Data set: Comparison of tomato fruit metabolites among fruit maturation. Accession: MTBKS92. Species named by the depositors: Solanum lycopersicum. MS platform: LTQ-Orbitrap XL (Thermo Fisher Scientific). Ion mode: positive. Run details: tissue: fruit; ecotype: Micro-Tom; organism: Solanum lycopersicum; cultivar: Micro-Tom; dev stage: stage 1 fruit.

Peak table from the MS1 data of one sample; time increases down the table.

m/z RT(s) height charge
1032.621 1490 5.2e4 1
577.362 1490 3.6e4 -
1068.559 1492 6.4e4 1
282.021 1492 2.9e4 -
1090.316 1494 1.7e5 -
1017.764 1494 1.5e5 -
954.153 1494 1.1e5 2
1017.563 1494 9.0e4 3
898.322 1494 7.9e4 -
938.413 1494 6.3e4 2
1090.102 1494 3.7e4 -
954.341 1495 1.3e5 -
1017.697 1495 1.3e5 -
1174.111 1495 7.9e4 -
1091.606 1495 5.8e4 -
781.261 1495 5.1e4 -
1090.246 1496 1.6e5 -
954.279 1496 1.6e5 -
954.028 1496 1.3e5 -
1090.532 1496 1.3e5 -
1017.630 1496 1.2e5 -
898.204 1496 1.2e5 -
1018.098 1496 8.9e4 -
1174.033 1496 8.9e4 -
1176.962 1496 8.5e4 -
1196.606 1496 8.4e4 1
954.466 1496 7.7e4 -
1017.964 1496 7.4e4 -
1271.871 1496 7.3e4 3
1175.420 1496 6.8e4 -
1091.748 1496 6.5e4 -
433.107 1496 6.4e4 -
871.225 1496 5.3e4 -
588.265 1498 1.9e5 -
954.405 1498 1.6e5 -
1062.548 1498 1.5e5 2
968.423 1498 1.5e5 2
1096.550 1498 1.3e5 1
1091.891 1498 1.2e5 1
303.050 1498 1.2e5 -
954.593 1498 1.0e5 -
1090.460 1498 1.0e5 -
1092.672 1498 5.7e4 -
1174.265 1498 5.7e4 -
1274.623 1498 4.9e4 -
1094.179 1498 3.4e4 -
1274.958 1498 2.9e4 -
1018.031 1499 1.7e5 -
636.371 1499 1.5e5 -
1090.676 1499 1.2e5 -
954.217 1499 9.7e4 -
555.265 1499 9.7e4 -
899.464 1499 6.9e4 -
1090.819 1499 6.6e4 -
1095.326 1499 6.0e4 -
198.236 1499 4.7e4 -
555.368 1499 4.4e4 -
1093.595 1500 1.7e5 -
900.496 1500 1.6e5 -
377.507 1500 1.4e5 3
199.018 1500 1.2e5 -
592.315 1500 9.4e4 -
1017.496 1500 9.3e4 3
577.718 1500 9.3e4 -
581.765 1500 9.1e4 2
734.384 1500 8.5e4 -
541.282 1500 6.6e4 -
198.241 1500 5.2e4 -
383.165 1500 4.6e4 -
768.453 1501 2.4e5 1
1078.563 1501 2.1e5 2
960.516 1501 2.0e5 1
121.619 1501 1.8e5 -
1090.389 1501 1.6e5 -
159.103 1501 1.4e5 -
649.219 1501 1.4e5 -
327.441 1501 1.1e5 -
1174.343 1501 1.0e5 -
138.824 1501 8.6e4 -
273.140 1501 6.9e4 -
558.762 1501 6.9e4 -
898.028 1501 6.5e4 -
735.053 1501 5.6e4 -
159.354 1501 5.4e4 -
559.241 1501 5.3e4 -
103.390 1501 4.1e4 -
1092.035 1501 3.4e4 -
577.771 1501 3.4e4 -
532.785 1502 2.8e5 2
725.052 1502 2.4e5 3
568.765 1502 2.1e5 2
573.239 1502 1.8e5 2
719.377 1502 1.7e5 3
1101.072 1502 1.7e5 2
118.397 1502 1.6e5 -
569.312 1502 1.4e5 2
568.304 1502 1.3e5 2
728.709 1502 1.2e5 3
543.776 1502 1.2e5 2
898.086 1502 1.1e5 -
327.445 1502 9.4e4 -
577.683 1502 9.2e4 -
1087.554 1502 7.3e4 2
552.265 1502 6.9e4 -
559.745 1502 6.8e4 -
138.950 1502 5.6e4 -
596.745 1502 5.2e4 -
555.765 1502 4.9e4 -
577.632 1502 4.0e4 -
273.391 1502 3.9e4 -
1090.892 1502 3.4e4 -
588.759 1504 1.7e5 2
555.319 1504 1.5e5 2
1081.566 1504 1.4e5 2
382.831 1504 1.0e5 -
555.325 1504 7.9e4 -
1092.623 1504 7.4e4 -
592.816 1504 7.1e4 -
489.170 1504 4.9e4 -
636.385 1505 2.5e5 1
555.275 1505 1.6e5 -
1099.071 1505 1.4e5 -
637.435 1505 1.0e5 -
819.365 1505 9.1e4 -
481.765 1505 8.9e4 -
636.347 1505 8.8e4 -
1080.560 1505 7.0e4 -
759.453 1505 6.7e4 -
118.171 1505 5.7e4 -
474.370 1505 5.5e4 -
710.378 1505 4.5e4 -
1083.558 1506 1.6e5 -
551.766 1506 1.4e5 -
1068.555 1506 9.7e4 -
1083.073 1506 5.7e4 -
715.049 1507 1.8e5 3
465.744 1507 5.8e4 -
705.717 1509 2.0e5 3
700.042 1509 1.1e5 -
709.373 1509 9.5e4 -
100.391 1510 2.0e5 -
577.587 1510 1.9e5 -
1049.560 1510 1.6e5 -
199.016 1510 1.3e5 -
700.710 1510 1.2e5 -
1072.069 1510 9.3e4 2
577.542 1511 2.0e5 -
697.051 1511 1.7e5 -
526.824 1511 1.6e5 -
474.344 1511 1.2e5 -
526.245 1511 1.2e5 -
1034.667 1512 2.9e5 -
371.736 1512 2.9e5 -
189.740 1512 2.8e5 -
578.493 1512 2.7e5 -
578.486 1512 2.5e5 -
189.725 1512 2.4e5 -
545.241 1512 2.4e5 -
416.363 1512 2.4e5 -
646.358 1512 2.4e5 -
189.758 1512 2.2e5 -
277.092 1512 2.1e5 -
198.244 1512 2.1e5 -
579.459 1512 2.0e5 -
189.766 1512 1.7e5 -
1034.353 1512 1.6e5 1
295.094 1512 1.6e5 -
414.317 1512 1.4e5 -
709.708 1512 1.4e5 3
189.778 1512 1.3e5 -
189.782 1512 1.3e5 -
504.200 1512 1.1e5 -
198.939 1512 1.1e5 -
414.326 1512 1.0e5 -
199.103 1512 8.5e4 -
577.616 1513 2.9e5 -
578.322 1513 2.9e5 -
745.854 1513 2.8e5 2
189.737 1513 2.8e5 -
526.251 1513 2.7e5 -
698.024 1513 2.6e5 -
527.266 1513 2.5e5 -
457.168 1513 2.2e5 -
577.574 1513 2.2e5 -
325.119 1513 2.1e5 -
567.743 1513 2.1e5 -
456.966 1513 2.0e5 -
189.774 1513 1.7e5 -
1034.739 1513 1.5e5 -
325.103 1513 1.5e5 -
636.235 1513 1.3e5 -
526.377 1513 1.3e5 -
1035.776 1513 1.3e5 -
526.224 1513 1.2e5 -
560.390 1513 1.1e5 -
241.063 1513 9.8e4 -
189.689 1513 9.6e4 -
796.092 1513 9.0e4 -
327.405 1515 2.6e5 -
711.362 1515 2.1e5 3
526.232 1515 1.5e5 -
1034.293 1515 1.4e5 -
725.453 1516 2.3e5 1
636.020 1516 2.2e5 3
223.060 1516 2.2e5 -
1063.537 1516 2.1e5 -
552.761 1516 2.1e5 -
577.531 1516 2.0e5 -
598.806 1516 1.8e5 2
437.242 1516 1.6e5 -
577.548 1516 1.5e5 -
577.422 1516 1.3e5 -
307.102 1516 1.2e5 -
217.071 1516 1.1e5 -
1052.560 1516 9.0e4 -
199.015 1516 8.4e4 -
189.734 1517 2.7e5 -
1035.653 1517 2.6e5 -
189.754 1517 2.5e5 -
913.303 1517 2.5e5 -
1035.678 1517 2.4e5 -
189.717 1517 2.3e5 -
189.750 1517 2.3e5 -
189.713 1517 2.3e5 -
189.762 1517 2.3e5 -
472.244 1517 2.3e5 -
698.358 1517 2.2e5 -
707.675 1517 2.0e5 3
189.709 1517 1.9e5 -
575.189 1517 1.9e5 -
577.465 1517 1.9e5 -
189.701 1517 1.8e5 -
189.770 1517 1.8e5 -
680.030 1517 1.8e5 -
581.648 1517 1.7e5 -
131.699 1517 1.7e5 -
578.170 1517 1.6e5 -
199.033 1517 1.5e5 -
1042.322 1517 1.4e5 -
1156.088 1517 1.4e5 -
1034.764 1517 1.4e5 3
189.697 1517 1.4e5 -
104.088 1517 1.3e5 -
1034.847 1517 1.3e5 -
189.787 1517 1.1e5 -
579.314 1517 1.1e5 -
189.684 1517 1.0e5 -
198.942 1517 9.2e4 -
144.852 1518 2.9e5 -
579.368 1518 2.8e5 -
189.730 1518 2.8e5 -
189.721 1518 2.6e5 -
189.745 1518 2.5e5 -
577.509 1518 2.4e5 -
363.496 1518 2.2e5 3
1036.594 1518 2.1e5 -
579.453 1518 2.0e5 -
577.519 1518 1.9e5 -
312.129 1518 1.9e5 -
577.479 1518 1.8e5 -
189.705 1518 1.8e5 -
529.759 1518 1.5e5 -
579.334 1518 1.3e5 -
580.021 1518 1.2e5 -
1026.871 1518 1.1e5 -
578.727 1518 9.9e4 -
189.795 1518 8.7e4 -
582.660 1518 6.5e4 -
578.523 1520 2.7e5 -
417.338 1520 2.4e5 -
436.740 1520 2.4e5 -
1058.048 1520 2.1e5 -
1034.394 1520 2.1e5 3
1034.306 1520 2.1e5 3
1034.808 1520 2.0e5 1
352.846 1520 1.8e5 3
346.955 1520 1.6e5 -
577.585 1520 1.5e5 -
1034.826 1520 1.5e5 -
577.495 1520 1.4e5 -
578.562 1520 1.4e5 -
900.497 1520 1.4e5 -
698.693 1520 1.1e5 -
313.113 1520 9.8e4 -
114.289 1520 9.7e4 -
199.037 1520 9.1e4 -
199.040 1520 7.8e4 -
578.501 1521 2.8e5 -
1099.576 1521 2.3e5 -
577.662 1521 1.8e5 -
1034.785 1521 1.7e5 -
578.283 1521 1.4e5 -
1034.205 1521 1.2e5 2
1035.361 1521 1.1e5 -
526.369 1521 1.1e5 -
1036.521 1521 1.1e5 -
416.342 1522 2.2e5 -
875.510 1522 2.1e5 -
1039.568 1522 1.9e5 -
1035.485 1522 1.5e5 -
901.480 1522 1.5e5 -
578.237 1522 1.4e5 -
646.693 1522 1.4e5 -
238.071 1522 1.1e5 -
198.247 1522 1.1e5 -
665.330 1522 1.1e5 -
658.033 1522 1.0e5 -
451.748 1522 1.0e5 -
416.379 1522 9.6e4 -
199.106 1522 9.3e4 -
189.678 1522 5.9e4 -
578.310 1523 2.5e5 -
271.081 1523 2.3e5 -
578.268 1523 1.8e5 -
1100.080 1523 1.5e5 -
415.320 1523 1.5e5 -
1035.458 1523 1.2e5 -
189.693 1523 1.1e5 -
437.745 1523 9.7e4 -
526.336 1525 2.9e5 -
118.619 1525 2.8e5 -
579.356 1525 2.4e5 -
539.803 1525 2.2e5 -
577.345 1525 2.1e5 -
118.731 1525 1.9e5 -
416.324 1525 1.8e5 -
295.086 1525 1.8e5 -
388.175 1525 1.2e5 -
719.357 1525 1.2e5 -
439.145 1525 1.1e5 -
578.807 1525 7.6e4 -
978.030 1526 2.1e5 1
1052.057 1526 1.4e5 -
118.786 1526 7.6e4 -
325.106 1527 2.3e5 -
969.020 1527 1.7e5 1
578.250 1527 1.6e5 -
460.774 1527 1.4e5 -
578.593 1527 1.3e5 -
1034.418 1527 1.2e5 -
526.362 1527 9.4e4 -
526.227 1527 9.3e4 -
475.166 1527 8.8e4 -
325.123 1527 8.1e4 -
578.667 1527 6.7e4 -
259.076 1527 6.6e4 -
100.391 1527 5.4e4 -
199.028 1528 2.6e5 -
327.422 1528 2.3e5 -
1034.352 1528 1.2e5 -
458.148 1528 1.1e5 -
1083.067 1528 1.0e5 -
905.516 1528 9.7e4 -
419.362 1528 8.7e4 -
993.538 1528 7.9e4 -
199.049 1528 4.8e4 -
118.618 1530 2.2e5 -
578.516 1530 1.9e5 -
560.237 1530 1.4e5 2
1066.585 1530 1.2e5 -
905.504 1530 1.2e5 -
266.388 1530 1.1e5 -
198.252 1530 9.3e4 -
398.321 1530 6.2e4 -
796.108 1530 5.8e4 -
1092.072 1531 2.7e5 2
577.799 1531 1.2e5 -
122.343 1531 1.1e5 -
578.187 1531 7.6e4 -
119.341 1531 7.5e4 -
122.399 1532 1.7e5 -
555.260 1532 1.5e5 -
1001.548 1532 1.3e5 1
119.396 1532 9.9e4 -
578.567 1532 9.0e4 -
1086.517 1532 8.1e4 -
1092.507 1532 7.6e4 2
744.450 1532 5.6e4 -
541.791 1533 2.2e5 -
559.733 1533 1.3e5 1
1084.072 1533 1.2e5 2
527.312 1533 9.4e4 -
1078.531 1533 8.6e4 -
526.340 1533 7.9e4 -
199.045 1533 4.5e4 -
1058.566 1534 2.3e5 -
199.030 1534 1.6e5 -
579.439 1534 1.6e5 -
577.529 1534 1.4e5 -
1085.574 1534 1.3e5 1
1034.419 1534 1.0e5 -
363.830 1534 8.4e4 -
552.762 1534 8.1e4 -
577.561 1534 8.1e4 -
241.063 1534 6.8e4 -
295.087 1534 6.8e4 -
529.759 1534 6.4e4 -
579.495 1534 5.5e4 -
545.758 1534 5.0e4 -
561.256 1536 1.2e5 -
